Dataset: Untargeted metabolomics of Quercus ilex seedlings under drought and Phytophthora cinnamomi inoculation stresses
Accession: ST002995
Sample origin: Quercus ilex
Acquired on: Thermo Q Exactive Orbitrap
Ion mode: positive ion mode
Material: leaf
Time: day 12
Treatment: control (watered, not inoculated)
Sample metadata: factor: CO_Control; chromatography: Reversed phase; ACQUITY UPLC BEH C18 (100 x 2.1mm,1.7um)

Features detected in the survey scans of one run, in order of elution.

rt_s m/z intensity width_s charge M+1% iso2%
784 318.1179 1.6e6 10 - - -
784 314.9308 1.5e6 10 - - -
785 129.9796 8.8e6 18 - - -
785 118.9900 3.6e6 15 - - -
785 163.0274 2.7e6 19 - - -
785 217.0744 1.9e6 12 - - -
785 175.0253 1.5e6 47 - - -
785 246.9435 9.6e6 9 - - -
785 144.1017 2.3e6 14 - - -
785 216.9791 2.0e6 63 - - -
785 116.1069 1.8e6 23 - - -
785 127.9639 1.7e6 17 - - -
785 346.9571 1.4e6 14 - - -
785 162.9913 6.2e6 10 - - -
785 149.0058 4.1e6 14 - - -
785 171.0331 2.5e6 54 - - -
785 249.1006 1.5e6 13 - - -
786 141.9584 3.4e6 7 - - -
786 132.9828 2.5e6 16 - - -
786 149.0070 4.1e6 12 - - -
786 172.0323 2.2e6 51 - - -
786 330.9409 1.6e6 11 - - -
786 130.9874 6.9e6 21 - - -
786 88.9908 6.1e6 16 - - -
786 149.0181 3.7e6 11 - - -
786 217.0833 3.1e6 10 - - -
786 235.0849 3.0e6 13 - - -
786 195.0175 1.7e6 16 - - -
787 70.9803 1.2e7 15 - - -
787 168.9800 7.5e6 18 - - -
787 317.1146 7.5e6 11 - - -
787 143.9588 5.7e6 16 - - -
787 250.9919 3.9e6 8 - - -
787 272.9059 3.3e6 74 - - -
787 191.0224 3.2e6 13 - - -
787 149.0169 2.9e6 6 - - -
787 143.9966 2.7e6 14 - - -
787 136.9308 2.6e6 14 - - -
787 145.9541 2.3e6 9 - - -
787 88.9523 2.0e6 13 - - -
787 353.2448 1.7e6 12 1 25 -
787 177.9573 1.7e6 12 - - -
787 136.9539 1.6e6 15 - - -
787 174.0284 1.5e6 57 - - -
787 270.9100 5.3e6 8 - - -
787 115.0752 4.7e6 18 - - -
787 263.0798 4.3e6 11 1 15 -
787 186.9676 4.2e6 20 - - -
787 127.0343 2.6e6 10 - - -
787 351.0988 2.3e6 13 - - -
787 131.0014 2.1e6 15 - - -
787 147.1013 1.7e6 13 - - -
787 363.1109 1.7e6 12 - - -
787 184.9853 3.1e6 18 - - -
788 141.0500 5.2e6 10 - - -
788 123.9825 2.0e6 16 - - -
788 228.9781 1.7e6 14 - - -
788 685.4138 1.6e6 4 1 50 -
788 157.0018 1.5e6 14 - - -
788 121.9870 4.9e6 21 - - -
788 131.9750 3.2e6 22 - - -
788 159.0156 2.0e6 14 - - -
789 162.9913 5.2e6 3 - - -
789 155.0291 5.1e6 10 - - -
789 647.4581 3.3e6 4 1 37 -
789 162.0054 2.1e6 15 - - -
789 304.9327 1.9e6 11 - - -
789 182.0413 1.9e6 15 - - -
789 274.9058 1.8e6 8 - - -
789 149.0200 1.4e6 6 - - -
789 149.0025 8.3e6 5 - - -
789 181.0286 6.9e6 5 - - -
789 209.9836 4.2e6 15 - - -
789 135.0230 4.2e6 6 - - -
789 302.9363 3.1e6 8 - - -
789 199.0109 2.3e6 20 - - -
789 149.0183 3.7e6 6 - - -
789 116.9902 3.7e6 5 - - -
790 121.0437 1.5e6 7 - - -
790 167.0492 5.7e6 6 - - -
790 100.0755 5.2e6 16 - - -
790 149.0231 3.8e6 9 - - -
790 111.0204 2.9e6 16 - - -
791 144.9480 1.1e7 9 1 19 4
791 153.9482 2.8e6 8 - - -
791 322.8814 1.9e6 8 - - -
791 149.9526 7.5e6 8 - - -
791 143.9503 2.5e6 8 - - -
791 96.9624 1.7e6 8 - - -
791 181.9787 1.2e7 9 1 4 58
791 224.9497 4.7e6 7 - - -
791 185.9744 4.3e6 8 - - -
792 226.9465 2.7e6 7 1 16 71
792 132.9581 1.3e7 10 - - -
792 88.0836 5.3e6 144 - - -
792 266.9339 5.3e6 11 - - -
792 151.9495 4.0e6 9 1 15 -
792 163.9873 6.4e6 18 1 6 -
792 214.9625 5.2e6 22 - - -
792 238.9290 3.3e6 13 - - -
792 298.9602 1.9e6 11 - - -
793 233.0094 6.9e6 15 - - -
793 131.9612 2.6e6 18 - - -
793 218.9939 2.0e6 17 - - -
793 214.9987 1.6e6 15 - - -
793 123.0127 2.9e6 5 - - -
793 240.9258 2.1e6 14 - - -
793 160.0054 2.0e6 24 - - -
793 246.9887 2.0e6 17 - - -
793 258.0257 1.6e6 4 - - -
793 132.9581 1.4e7 14 - - -
793 235.0097 3.5e6 4 - - -
793 116.9903 2.5e6 2 - - -
794 173.9847 9.2e6 16 1 5 -
794 141.9584 5.9e6 17 - - -
794 225.9995 3.4e6 4 - - -
794 162.9496 2.2e6 5 - - -
794 145.9542 1.6e6 6 - - -
794 75.0439 1.4e7 164 - - -
794 73.0647 1.3e7 9 1 7 -
794 90.9865 2.0e6 4 - - -
794 166.0020 1.7e6 4 - - -
794 214.9894 4.7e6 3 - - -
794 156.9540 2.1e6 2 - - -
794 154.9555 1.5e6 2 - - -
795 127.0153 8.3e6 2 - - -
795 148.9975 1.8e6 2 - - -
796 182.9021 1.9e6 5 - - -
797 149.0024 6.2e6 14 1 3 -
797 216.9556 3.2e6 15 - - -
797 159.9820 1.7e6 9 - - -
797 230.9349 2.2e6 15 - - -
797 192.0082 2.0e6 7 - - -
798 139.0544 1.3e7 7 1 3 -
798 134.9963 1.0e7 1 - - -
798 153.0336 4.8e6 13 - - -
798 187.0574 4.4e6 8 1 7 -
798 185.0418 3.5e6 9 1 7 -
799 131.0103 1.3e7 17 - - -
800 112.9997 1.7e6 27 - - -
800 125.0388 1.5e7 18 - - -
800 145.0494 6.8e6 5 - - -
800 182.0233 5.3e6 10 1 5 -
801 247.9740 3.9e6 12 - - -
801 119.9867 2.9e6 18 - - -
802 171.0332 3.9e6 16 - - -
802 172.0324 3.3e6 18 1 8 43
802 194.0074 1.7e6 15 - - -
802 149.9972 4.8e6 15 - - -
802 238.9792 4.1e6 20 - - -
803 313.9246 1.9e6 16 - - -
803 136.9894 8.2e6 18 - - -
803 129.0544 3.2e6 8 - - -
803 174.0285 2.4e6 18 - - -
804 215.9479 1.2e7 22 - - -
805 129.0544 3.6e6 2 - - -
806 127.9791 4.4e6 40 - - -
806 161.9811 4.0e6 36 - - -
806 168.0077 2.2e6 21 - - -
808 261.9533 2.8e6 25 - - -
808 281.8985 2.4e6 38 - - -
808 129.0544 3.8e6 5 - - -
811 145.0494 8.6e6 38 1 6 -
811 129.0544 4.0e6 3 - - -
811 150.9687 2.4e6 51 - - -
812 104.9632 8.1e6 39 - - -
815 129.0544 4.1e6 3 - - -
817 122.9737 2.1e6 39 - - -
821 129.0544 3.8e6 5 - - -
823 129.0544 3.6e6 2 - - -
829 129.0544 3.8e6 5 - - -
830 129.0544 3.5e6 2 - - -
834 129.0544 3.6e6 3 - - -
848 116.9858 2.4e6 4 - - -
854 116.9857 2.2e6 2 - - -
859 116.9858 2.2e6 5 - - -
864 116.9858 2.2e6 5 - - -
870 116.9857 2.1e6 3 - - -
874 116.9858 2.4e6 7 - - -
